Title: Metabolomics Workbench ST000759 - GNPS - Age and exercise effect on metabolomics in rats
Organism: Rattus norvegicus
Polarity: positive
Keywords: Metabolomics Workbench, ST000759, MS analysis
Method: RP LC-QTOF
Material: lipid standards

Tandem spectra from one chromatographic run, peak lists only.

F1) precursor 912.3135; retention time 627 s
606.8487	2
607.8525	21
608.8595	25
609.8652	22
610.8724	16
611.8781	12
612.8844	7
613.8908	3
912.3145	100

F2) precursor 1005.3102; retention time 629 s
920.2879	47
923.3069	100

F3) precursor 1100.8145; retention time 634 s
221.0824	2
223.0654	2
266.9982	3
281.0512	6
297.0777	2
341.0197	5
342.0130	1
355.0696	17
356.0714	4
371.0985	15
372.1026	4
429.0862	10
430.0858	2
445.1180	9
446.1182	2
503.1031	5
504.1084	1
519.1176	2
881.7526	3
937.3036	1
979.7001	1
981.7466	1
1002.7266	1
1028.8300	1
1047.7197	4
1064.7764	2
1065.7161	2
1065.7402	1
1071.1138	1
1082.6837	1
1083.7346	2
1083.8590	1
1092.0735	2
1100.8127	100

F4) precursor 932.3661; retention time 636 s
611.8749	7
612.8898	9
613.8934	2
627.9040	22
628.9087	10
628.9299	3
629.9241	6
644.9367	2
789.5997	4
869.3119	3
872.1815	1
932.3629	100

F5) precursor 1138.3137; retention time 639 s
223.0661	1
266.9974	2
267.9972	1
281.0492	7
282.0526	2
341.0219	5
355.0698	17
356.0673	4
357.0693	1
371.0995	13
371.1161	2
372.1034	6
415.0259	1
429.0899	10
430.0901	3
431.0930	2
445.1202	9
446.1142	1
446.1304	2
447.1159	2
503.1123	1
504.1068	2
764.8889	1
955.3602	3
1053.3546	1
1078.3086	1
1138.3199	100

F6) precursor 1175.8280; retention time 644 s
221.0838	1
223.0633	1
266.9986	1
281.0507	4
282.0516	1
283.0479	1
297.0868	1
341.0182	3
342.0186	1
355.0692	12
356.0717	4
357.0685	2
371.1007	12
372.1003	4
373.0975	2
429.0878	5
430.0849	3
431.0854	1
445.1203	7
446.1199	3
447.1160	1
503.1065	2
504.1006	1
519.1266	1
520.1436	1
1175.8273	100

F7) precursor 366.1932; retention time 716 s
88.1131	44
201.0468	12
279.0937	100
366.1982	30

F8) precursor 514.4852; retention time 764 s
88.1128	91
102.1302	4
116.1435	4
133.0876	6
328.2055	15
329.2067	17
413.2649	100
429.2343	12
497.3914	7
514.4781	83

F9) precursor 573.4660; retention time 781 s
59.0638	15
88.1123	2
412.3518	1
413.2628	2
415.2608	1
415.2752	2
453.1799	4
513.1732	2
513.1956	3
513.2427	6
513.3043	1
573.4603	100

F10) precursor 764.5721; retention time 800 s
88.1124	1
102.1281	11
579.5322	26
764.5717	100

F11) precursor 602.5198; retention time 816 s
88.1132	100
133.0894	5
134.0896	6
212.1171	27
212.1362	10
272.9510	4
415.2563	5
416.2553	17
417.2613	26
439.3883	5
515.3185	6
525.2106	7
549.4211	5
555.2665	6
567.4783	4
585.4329	9

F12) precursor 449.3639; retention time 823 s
59.0630	100

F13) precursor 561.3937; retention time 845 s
413.2647	2
501.1169	1
501.1338	1
544.1299	2
561.3951	100

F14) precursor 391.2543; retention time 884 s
149.0233	100
167.0336	12
279.1591	7

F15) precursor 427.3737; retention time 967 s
59.0653	4
88.1142	25
102.1282	18
121.1010	10
139.1113	17
185.1177	98
262.9817	13
315.2565	18
323.0287	27
344.9835	30
345.2285	8
366.9957	6
367.0620	8
367.1290	8
367.1445	6
367.1774	13
410.2278	6
427.3765	100

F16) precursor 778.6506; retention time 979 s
116.1432	4
209.0095	4
221.0463	21
461.2908	6
473.3309	30
491.3407	5
713.5828	6
725.6093	12
731.6049	4
743.6171	100
761.6262	10
778.6518	91

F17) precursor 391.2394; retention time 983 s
149.0234	100
167.0338	12
279.1589	7

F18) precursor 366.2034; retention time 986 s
88.1132	48
201.0457	13
279.0928	100

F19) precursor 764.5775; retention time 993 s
102.1283	11
579.5323	25
663.4467	1
764.5693	100

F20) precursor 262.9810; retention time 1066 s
82.9991	15
101.0088	19
101.9515	3
104.9928	41
132.1378	13
143.0184	9
143.0547	39
162.0065	2
180.9779	5
203.0758	13
203.1122	34
204.9746	2
262.9809	100

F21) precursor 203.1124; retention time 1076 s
82.9987	100
101.0086	92
143.0200	15
143.0547	95
168.1082	5
203.1126	22

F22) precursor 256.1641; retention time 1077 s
59.0518	6
77.0409	6
105.0329	33
127.0849	26
133.0861	8
136.9244	5
154.0935	12
155.0813	21
157.0975	5
163.0726	90
170.0830	6
171.1163	4
172.0777	4
173.0944	4
177.1140	7
179.0889	4
195.9571	9
214.1549	29
239.1347	100
256.1662	69

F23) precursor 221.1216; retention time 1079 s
54.9867	10
56.9839	13
71.9535	28
83.0003	22
98.9762	100
99.9789	14
100.9740	71
100.9828	30
101.0100	55
102.9689	22
117.0166	26
143.0187	20
143.0546	79
161.0104	13
161.0377	30
161.1027	36
193.1535	9
203.0743	15
203.1013	23
203.1134	15
221.1187	57

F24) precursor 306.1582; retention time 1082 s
88.1127	100
98.9773	8
113.0616	15
142.0084	4
184.9956	7
185.9995	34
186.0793	5
219.1760	16
245.0552	7
246.0549	23
246.1015	12
271.1609	7
288.2067	4
289.1709	6

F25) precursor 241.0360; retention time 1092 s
98.9767	15
138.9558	5
180.9792	100
181.0136	8
241.0373	12

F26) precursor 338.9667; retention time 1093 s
98.9752	23
154.9296	3
158.9958	30
159.0323	12
174.9394	8
180.9766	9
196.9447	4
198.9567	4
214.9576	5
216.9875	4
218.9508	5
219.0181	12
219.0529	16
219.0865	10
219.1300	5
236.9351	3
256.9638	69
278.9323	5
278.9766	3
279.0715	7
279.1126	4
338.9677	100

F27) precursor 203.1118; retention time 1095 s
82.9989	100
101.0092	65
143.0186	20
143.0549	89
203.1115	36

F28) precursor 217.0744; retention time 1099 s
54.9872	9
71.9543	5
98.9762	100
114.9162	12
157.0172	51
158.0104	5

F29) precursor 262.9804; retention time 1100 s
82.9992	44
101.0090	50
101.9515	5
104.9927	25
143.0181	27
143.0550	100
161.0679	5
180.9761	5
202.9666	6
203.0322	7
203.0755	33
203.1127	85
262.9812	51

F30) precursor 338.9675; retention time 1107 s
98.9759	21
158.9959	25
159.0323	16
174.9376	5
180.9789	7
219.0187	10
219.0542	16
219.0907	6
236.9322	3
256.9643	69
279.0364	4
279.0760	5
279.1087	3
338.9666	100
